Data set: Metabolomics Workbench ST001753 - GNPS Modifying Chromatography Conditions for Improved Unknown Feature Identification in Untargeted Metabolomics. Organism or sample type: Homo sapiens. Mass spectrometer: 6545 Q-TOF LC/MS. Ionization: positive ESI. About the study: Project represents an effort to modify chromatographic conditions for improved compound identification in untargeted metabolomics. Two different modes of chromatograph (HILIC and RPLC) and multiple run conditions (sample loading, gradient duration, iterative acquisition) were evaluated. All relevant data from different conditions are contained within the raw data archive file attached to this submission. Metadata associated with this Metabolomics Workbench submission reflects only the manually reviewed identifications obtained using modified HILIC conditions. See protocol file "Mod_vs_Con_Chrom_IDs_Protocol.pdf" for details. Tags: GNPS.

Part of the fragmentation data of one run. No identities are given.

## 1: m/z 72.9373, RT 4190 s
peak|Ion m/z|Int.
1|72.9370|51
2|58.0418|18
3|56.4370|4
4|55.9347|31
5|55.0559|23
6|45.1717|5
7|45.0675|2
8|45.0341|100
9|44.0500|31
10|44.0129|15
11|43.0545|21
12|41.0383|33

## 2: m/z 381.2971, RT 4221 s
peak|Ion m/z|Int.
1|381.2951|100
2|348.9816|22
3|281.0333|30
4|267.8838|25
5|264.1126|27
6|260.8838|18
7|226.7978|6
8|223.9729|6
9|207.1901|1
10|207.1335|30
11|90.9755|73
12|89.0587|22
13|72.0784|14
14|64.9764|22

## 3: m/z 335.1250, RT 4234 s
peak|Ion m/z|Int.
1|335.1233|100
2|289.1710|8
3|228.9797|10
4|227.8344|9
5|198.9897|19
6|198.9724|18
7|195.1488|4
8|183.1228|2
9|165.1557|11
10|104.9942|3
11|90.0988|3
12|85.0068|1
13|84.9597|20
14|67.0540|10
15|46.0640|7

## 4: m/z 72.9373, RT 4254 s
peak|Ion m/z|Int.
1|72.9362|49
2|71.3972|3
3|55.9347|51
4|45.3234|4
5|45.0624|1
6|45.0337|100
7|45.0156|14
8|44.0498|19
9|43.0175|26
10|42.0397|3

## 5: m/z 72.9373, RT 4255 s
peak|Ion m/z|Int.
1|72.9373|84
2|57.0314|2
3|55.9342|82
4|46.0653|17
5|45.0338|100
6|44.7843|11
7|44.0494|8
8|43.0183|18
9|42.0329|2

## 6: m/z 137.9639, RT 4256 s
peak|Ion m/z|Int.
1|111.0596|60
2|96.9349|8
3|94.0709|22
4|81.9338|87
5|76.9345|25
6|61.9278|26
7|41.0645|4
8|41.0391|100

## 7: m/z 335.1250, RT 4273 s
peak|Ion m/z|Int.
1|335.1243|100
2|303.1503|11
3|303.1116|5
4|279.0694|4
5|277.1036|10
6|258.9862|3
7|257.8597|10
8|246.8842|10
9|228.7926|21
10|220.8851|5
11|195.1025|9
12|55.0529|12
13|45.0339|8

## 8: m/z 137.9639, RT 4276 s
peak|Ion m/z|Int.
1|120.0887|45
2|89.9215|65
3|81.0687|80
4|78.9508|46
5|71.0797|5
6|71.0485|76
7|69.0335|22
8|52.9719|4
9|52.9483|100

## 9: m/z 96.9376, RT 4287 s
peak|Ion m/z|Int.
1|55.9446|26
2|55.0174|25
3|41.0395|100

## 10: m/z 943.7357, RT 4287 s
peak|Ion m/z|Int.
1|943.7357|100
2|913.4980|1
3|884.6965|1
4|875.5988|1
5|843.5789|1
6|835.6230|1
7|830.7141|1
8|812.7717|1
9|776.9708|1
10|672.8260|1
11|672.7260|1
12|663.4784|2
13|639.5047|1
14|506.3462|1
15|362.9207|1
16|267.1995|2
17|263.2281|1
18|226.9531|2
19|201.9547|2
20|46.0662|1

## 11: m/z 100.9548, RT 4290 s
peak|Ion m/z|Int.
1|72.9369|100
2|72.0801|4
3|71.0667|4
4|70.0659|5
5|69.0692|4
6|68.9416|4
7|56.9406|3
8|56.0586|1
9|55.9349|24
10|55.0558|3
11|51.9395|5
12|45.0526|2
13|44.0503|24
14|42.0330|4
15|41.0389|4

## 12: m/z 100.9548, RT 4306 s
peak|Ion m/z|Int.
1|90.9466|2
2|74.9201|3
3|73.0824|6
4|72.9372|100
5|70.9415|1
6|68.9971|4
7|68.9819|2
8|68.9439|5
9|58.0275|5
10|57.0329|6
11|55.9349|19
12|51.9400|1
13|45.0454|2
14|44.0505|16
15|41.0385|5

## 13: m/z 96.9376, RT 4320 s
peak|Ion m/z|Int.
1|68.9834|6
2|67.0790|8
3|67.0543|100
4|55.9443|56
5|55.0555|28

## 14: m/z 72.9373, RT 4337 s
peak|Ion m/z|Int.
1|72.9372|100
2|58.0634|5
3|57.0569|5
4|56.7908|5
5|55.9345|57
6|45.2670|2
7|45.0848|4
8|45.0345|29
9|45.0143|7
10|44.0490|40
11|44.0124|8
12|42.9993|12
13|42.0673|1
14|42.0340|51
15|41.1713|1
16|41.1060|1
17|41.0374|4

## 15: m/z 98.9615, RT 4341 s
peak|Ion m/z|Int.
1|80.9729|100
2|70.9418|19
3|70.0649|13
4|65.9383|7
5|45.0571|6

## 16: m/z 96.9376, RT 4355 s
peak|Ion m/z|Int.
1|68.9825|52
2|55.9453|100
3|55.0530|29
4|43.0385|2
5|43.0174|58
6|41.0395|45

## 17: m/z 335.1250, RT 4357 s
peak|Ion m/z|Int.
1|335.1242|100
2|317.2108|2
3|305.0331|36
4|303.2955|1
5|303.2279|27
6|286.0585|12
7|267.8880|5
8|258.9901|17
9|256.8722|7
10|245.1118|2
11|170.9917|4
12|133.0960|20
13|123.0776|7
14|120.0793|16
15|91.0888|2
16|91.0555|31
17|90.9760|5
18|64.9766|5
19|55.0556|4

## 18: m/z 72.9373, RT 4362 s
peak|Ion m/z|Int.
1|72.9365|89
2|70.0648|12
3|57.0318|17
4|55.9346|55
5|45.0545|7
6|45.0339|100
7|44.8491|3
8|44.0495|30
9|43.0179|22

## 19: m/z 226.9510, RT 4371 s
peak|Ion m/z|Int.
1|212.0570|8
2|193.0133|6
3|167.0182|19
4|147.0095|1
5|137.0081|7
6|123.0773|12
7|91.0084|4
8|90.9774|100
9|83.0846|10
10|81.0721|5
11|73.0374|20
12|68.0577|10

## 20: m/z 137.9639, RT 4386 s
peak|Ion m/z|Int.
1|121.1367|3
2|121.0984|32
3|105.0674|23
4|81.9759|3
5|81.9355|100
6|65.9766|2
7|65.9379|47
8|46.0662|3
9|46.0295|76

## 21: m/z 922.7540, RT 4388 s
peak|Ion m/z|Int.
1|922.7524|100
2|887.7725|1
3|873.7319|1
4|789.9837|1
5|777.6049|1
6|761.5378|2
7|677.9692|3
8|650.8569|2
9|641.5025|1
10|640.4744|1
11|584.9492|1
12|541.9524|1
13|515.0372|1
14|383.1876|1
15|352.9010|1
16|320.2272|1
17|226.9510|1
18|158.9690|1

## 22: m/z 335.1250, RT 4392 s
peak|Ion m/z|Int.
1|335.1236|100
2|303.2210|4
3|279.0641|3
4|277.1790|9
5|275.2966|1
6|275.1951|11
7|256.8690|9
8|228.8272|3
9|228.7939|16
10|201.1013|8
11|181.0214|1
12|180.9787|5
13|180.9543|24
14|179.8947|1
15|142.9694|6
16|123.0553|11

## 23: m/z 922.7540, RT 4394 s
peak|Ion m/z|Int.
1|922.7523|100
2|917.1474|1
3|855.5995|1
4|786.8541|2
5|778.5223|1
6|729.3337|2
7|677.9669|2
8|650.8705|1
9|618.5057|2
10|598.4767|1
11|582.8777|1
12|562.9604|1
13|430.9143|1
14|342.9203|3
15|292.9662|1
16|227.9538|1
17|226.9504|2
18|89.0192|1
19|69.0694|3
20|68.0584|1

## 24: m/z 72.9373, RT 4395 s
peak|Ion m/z|Int.
1|72.9372|100
2|55.9658|2
3|55.9346|38
4|45.1433|4
5|45.0536|13
6|45.0330|54
7|44.0498|44
8|43.0368|10
9|43.0181|21
10|42.9992|8
11|41.0379|21

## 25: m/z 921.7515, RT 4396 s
peak|Ion m/z|Int.
1|921.7499|100
2|789.9871|1
3|639.4906|1
4|83.0850|1

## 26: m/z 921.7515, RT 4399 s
peak|Ion m/z|Int.
1|921.7521|100
2|639.4946|2
3|226.9462|2
4|175.9729|1
5|45.0327|1

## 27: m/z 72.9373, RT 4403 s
peak|Ion m/z|Int.
1|72.9370|97
2|55.9347|28
3|45.6118|2
4|45.0527|22
5|45.0341|100
6|44.0773|3
7|44.0503|86
8|43.0169|3
9|43.0013|14

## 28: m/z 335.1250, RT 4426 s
peak|Ion m/z|Int.
1|335.1223|100
2|305.1015|3
3|303.2278|3
4|289.2124|3
5|274.2056|1
6|260.0826|1
7|258.9911|5
8|257.1331|10
9|228.9772|5
10|213.1267|5
11|201.1070|3
12|196.8696|10
13|184.8872|4
14|161.1803|1
15|161.1295|13
16|144.9898|4
17|71.0475|8
18|45.0343|21

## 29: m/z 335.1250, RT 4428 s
peak|Ion m/z|Int.
1|335.1258|100
2|332.0898|1
3|307.0467|12
4|304.1115|4
5|303.2267|5
6|288.9717|19
7|265.0070|25
8|247.1787|1
9|247.1303|14
10|236.0907|6
11|234.1709|3
12|199.2069|11
13|184.8914|23
14|177.0980|2
15|177.0731|13
16|168.8687|8
17|91.0529|8
18|91.0091|1
19|90.9752|16
20|57.0692|36

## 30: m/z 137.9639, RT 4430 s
peak|Ion m/z|Int.
1|95.0230|30
2|81.9360|100
3|78.0327|35
4|77.9433|33
5|67.0546|78
